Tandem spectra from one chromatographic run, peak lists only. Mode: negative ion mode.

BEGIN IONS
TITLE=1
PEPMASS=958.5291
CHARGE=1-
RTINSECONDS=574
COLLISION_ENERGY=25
174.9541 100
146.9592 35
229.4212 6
197.1927 5
END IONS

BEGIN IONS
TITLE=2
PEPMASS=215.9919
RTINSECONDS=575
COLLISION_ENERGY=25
215.9914 100
144.0073 2
END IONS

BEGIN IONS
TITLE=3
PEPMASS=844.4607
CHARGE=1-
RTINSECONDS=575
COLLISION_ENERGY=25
844.4593 100
279.2307 31
536.2315 29
297.9989 22
409.1873 17
305.2464 16
327.2320 13
560.2263 12
776.5134 10
255.2298 9
794.5675 9
269.2447 8
281.2470 6
725.6308 6
96.9580 6
132.0177 5
140.0094 5
785.6779 5
117.9710 5
211.7743 5
136.9762 5
94.9835 4
END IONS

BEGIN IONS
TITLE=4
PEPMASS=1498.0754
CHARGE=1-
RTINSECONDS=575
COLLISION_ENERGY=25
279.2312 100
714.5050 50
255.2320 33
257.0469 14
445.3690 12
766.0070 12
768.7288 12
910.6639 11
1156.8530 11
229.9426 11
END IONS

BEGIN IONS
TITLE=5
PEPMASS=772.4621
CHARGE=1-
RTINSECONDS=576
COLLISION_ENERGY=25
279.2310 100
327.2304 91
772.4637 46
283.2407 41
714.5034 32
255.2306 30
462.2953 29
444.2838 7
229.1944 6
176.0978 5
140.0110 5
196.0355 5
82.9633 5
644.3684 5
105.0592 5
330.8007 4
END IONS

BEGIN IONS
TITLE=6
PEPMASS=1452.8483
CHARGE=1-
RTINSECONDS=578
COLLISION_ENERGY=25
306.0800 100
279.2312 92
1452.8296 41
714.5012 37
87.0067 35
1327.5359 29
657.0017 25
266.8365 25
142.0511 24
1189.5844 24
339.2037 23
919.1160 23
173.8683 23
END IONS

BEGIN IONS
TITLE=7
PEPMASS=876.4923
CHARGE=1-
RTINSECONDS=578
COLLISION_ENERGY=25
279.2310 100
740.5195 62
281.2469 31
808.5037 9
478.2899 5
112.9840 5
281.2150 3
830.4653 2
END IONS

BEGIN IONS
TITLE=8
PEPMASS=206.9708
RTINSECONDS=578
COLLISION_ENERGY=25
162.9810 100
206.9709 45
118.9913 16
121.0277 3
164.8938 2
161.0434 2
END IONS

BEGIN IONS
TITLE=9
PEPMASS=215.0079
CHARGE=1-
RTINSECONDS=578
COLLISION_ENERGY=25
215.0078 100
214.9585 1
END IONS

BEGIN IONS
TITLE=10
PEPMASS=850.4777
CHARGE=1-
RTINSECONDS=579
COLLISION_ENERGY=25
279.2312 100
714.5074 68
255.2316 40
327.2310 24
790.5375 22
110.9255 8
175.9165 8
112.9839 8
369.9149 7
110.9334 7
END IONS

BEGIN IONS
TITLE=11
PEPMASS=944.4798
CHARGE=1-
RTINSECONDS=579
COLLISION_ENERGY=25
279.2310 100
740.5196 80
281.2465 30
112.9839 27
808.5075 16
110.9297 4
765.5104 3
344.9337 3
END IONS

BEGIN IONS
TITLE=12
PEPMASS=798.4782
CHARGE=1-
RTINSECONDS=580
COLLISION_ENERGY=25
279.2309 100
798.4818 42
281.2467 32
740.5168 32
478.2890 5
110.9247 5
375.0257 4
711.7501 4
586.8891 4
286.6878 4
327.7681 4
119.8875 4
END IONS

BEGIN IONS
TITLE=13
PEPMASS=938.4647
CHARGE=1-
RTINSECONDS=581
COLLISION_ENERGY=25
870.4775 100
112.9837 34
174.9540 31
279.2307 15
562.2393 15
298.0004 12
409.1886 11
281.2465 10
680.7848 7
146.9596 6
91.9957 6
180.9720 6
135.9139 6
161.9400 6
END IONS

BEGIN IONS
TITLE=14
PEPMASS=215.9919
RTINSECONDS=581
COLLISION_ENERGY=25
215.9919 100
144.0072 2
END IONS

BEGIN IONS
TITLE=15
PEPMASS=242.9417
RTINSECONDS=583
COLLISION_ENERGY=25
174.9541 100
146.9593 29
END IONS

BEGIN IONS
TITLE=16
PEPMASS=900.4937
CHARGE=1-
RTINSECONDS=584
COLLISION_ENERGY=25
764.5171 100
301.2155 94
283.2624 49
832.5023 35
303.2309 25
257.2264 18
112.9838 16
480.3055 13
169.7906 10
598.8481 10
107.0923 9
END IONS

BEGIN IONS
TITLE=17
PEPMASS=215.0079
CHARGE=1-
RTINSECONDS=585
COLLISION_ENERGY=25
215.0078 100
214.9590 1
215.1265 1
END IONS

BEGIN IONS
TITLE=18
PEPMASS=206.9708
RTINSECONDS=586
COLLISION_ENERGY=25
162.9810 100
206.9708 44
118.9913 14
161.0439 4
164.8936 4
121.0278 3
139.0050 2
END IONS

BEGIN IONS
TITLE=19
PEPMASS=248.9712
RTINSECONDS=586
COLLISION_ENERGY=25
248.9713 100
112.9838 72
180.9105 11
136.9079 2
228.8409 2
END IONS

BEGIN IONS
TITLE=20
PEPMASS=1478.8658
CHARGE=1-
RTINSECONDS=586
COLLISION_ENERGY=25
306.0818 100
705.6740 62
1264.6405 62
357.3578 58
303.3405 52
345.8497 49
143.0308 48
136.8406 47
END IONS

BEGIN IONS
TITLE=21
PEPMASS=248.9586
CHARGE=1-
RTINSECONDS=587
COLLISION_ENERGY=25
112.9838 100
180.9108 17
136.9081 3
180.9710 3
END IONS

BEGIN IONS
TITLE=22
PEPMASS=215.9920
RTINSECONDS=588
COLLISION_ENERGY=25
215.9919 100
144.0071 2
END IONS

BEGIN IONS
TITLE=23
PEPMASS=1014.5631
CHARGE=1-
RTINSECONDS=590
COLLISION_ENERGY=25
112.9838 100
174.9545 10
180.9706 8
818.5713 3
888.5483 2
END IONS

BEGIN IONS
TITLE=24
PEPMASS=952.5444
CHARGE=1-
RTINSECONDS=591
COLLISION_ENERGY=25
112.9837 100
327.2313 21
790.5342 20
180.9717 9
144.8817 7
742.1879 6
410.1446 6
197.1920 6
149.0683 5
END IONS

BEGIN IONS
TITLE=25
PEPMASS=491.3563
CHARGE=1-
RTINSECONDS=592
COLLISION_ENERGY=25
301.5341 100
93.3433 30
269.0240 28
91.7709 26
126.2023 26
454.6982 26
98.2551 24
186.7069 23
END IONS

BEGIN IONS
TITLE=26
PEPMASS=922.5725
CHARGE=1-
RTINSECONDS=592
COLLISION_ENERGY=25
112.9838 100
89.0224 21
505.4019 8
100.1055 7
147.8800 6
END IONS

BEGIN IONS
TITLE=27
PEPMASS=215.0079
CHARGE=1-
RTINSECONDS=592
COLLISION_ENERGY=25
215.0079 100
214.9589 1
215.0558 1
END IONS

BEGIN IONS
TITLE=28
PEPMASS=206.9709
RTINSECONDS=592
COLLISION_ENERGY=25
162.9809 100
206.9708 43
118.9912 14
161.0437 3
121.0272 3
164.8932 3
END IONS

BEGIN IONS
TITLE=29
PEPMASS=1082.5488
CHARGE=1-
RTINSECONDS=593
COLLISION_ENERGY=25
112.9838 100
180.9710 15
248.9570 6
136.9070 3
180.8973 3
484.3319 3
248.8994 3
887.9095 2
372.1413 2
76.8923 2
END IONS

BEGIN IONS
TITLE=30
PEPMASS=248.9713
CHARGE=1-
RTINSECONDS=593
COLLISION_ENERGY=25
248.9713 100
112.9838 30
180.9107 5
110.9263 1
201.2013 1
141.0379 1
END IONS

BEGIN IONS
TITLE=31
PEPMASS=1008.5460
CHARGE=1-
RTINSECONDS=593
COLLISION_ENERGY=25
174.9543 100
146.9593 37
118.9647 5
992.3074 3
326.1689 3
107.9100 2
END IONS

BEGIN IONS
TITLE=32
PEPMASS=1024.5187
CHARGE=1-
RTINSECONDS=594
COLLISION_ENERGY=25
146.9367 100
190.9265 52
102.9470 44
888.5602 17
887.5676 7
305.2480 7
639.4312 6
280.8911 6
204.9363 5
221.7593 5
85.9734 5
END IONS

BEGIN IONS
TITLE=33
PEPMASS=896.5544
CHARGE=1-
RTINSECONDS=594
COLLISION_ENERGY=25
112.9838 100
390.7220 7
888.1363 6
606.1793 6
270.8734 6
180.0602 5
END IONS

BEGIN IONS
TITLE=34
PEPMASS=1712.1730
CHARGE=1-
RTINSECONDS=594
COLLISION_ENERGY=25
301.5569 100
818.5596 86
327.2315 59
301.5157 51
947.5682 37
283.2648 36
188.7316 34
144.8953 32
1110.9591 32
213.2549 30
98.2683 29
77.0978 29
78.6691 29
1066.1033 28
75.5544 24
END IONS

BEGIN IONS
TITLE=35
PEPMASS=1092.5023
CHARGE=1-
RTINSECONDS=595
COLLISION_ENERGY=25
146.9365 100
190.9259 78
102.9468 33
376.3233 11
419.1057 11
677.7592 10
552.9002 10
188.1312 10
END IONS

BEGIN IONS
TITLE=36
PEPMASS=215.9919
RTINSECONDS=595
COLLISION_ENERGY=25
215.9913 100
144.0070 2
END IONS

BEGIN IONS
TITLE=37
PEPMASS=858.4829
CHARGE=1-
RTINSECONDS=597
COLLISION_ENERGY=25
303.2309 100
722.5083 65
329.2460 20
436.2815 17
790.5194 12
281.2462 9
112.9838 7
285.2571 5
259.2404 5
526.1756 4
418.2689 3
268.1346 3
454.3014 3
271.9067 3
END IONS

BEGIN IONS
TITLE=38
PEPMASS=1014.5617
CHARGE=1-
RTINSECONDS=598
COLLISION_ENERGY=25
112.9839 100
878.4815 7
180.9703 6
990.5905 5
707.2112 5
614.6772 4
84.8643 4
END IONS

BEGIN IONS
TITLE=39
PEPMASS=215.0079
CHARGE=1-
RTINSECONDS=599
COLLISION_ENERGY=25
215.0078 100
214.9583 1
215.1270 1
END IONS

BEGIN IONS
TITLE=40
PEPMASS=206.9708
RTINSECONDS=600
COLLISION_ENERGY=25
162.9810 100
206.9709 49
118.9912 16
164.8939 4
121.0276 4
161.0432 3
END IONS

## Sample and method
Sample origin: Mus musculus
Instrument: Thermo Q Exactive Plus Orbitrap
Study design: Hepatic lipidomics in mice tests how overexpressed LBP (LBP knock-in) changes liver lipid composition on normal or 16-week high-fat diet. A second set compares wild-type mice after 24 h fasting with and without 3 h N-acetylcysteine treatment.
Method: negative mode, reversed phase C18
Genotype: wild type
Material: liver
Time: 16 weeks
Treatment: normal diet
Study: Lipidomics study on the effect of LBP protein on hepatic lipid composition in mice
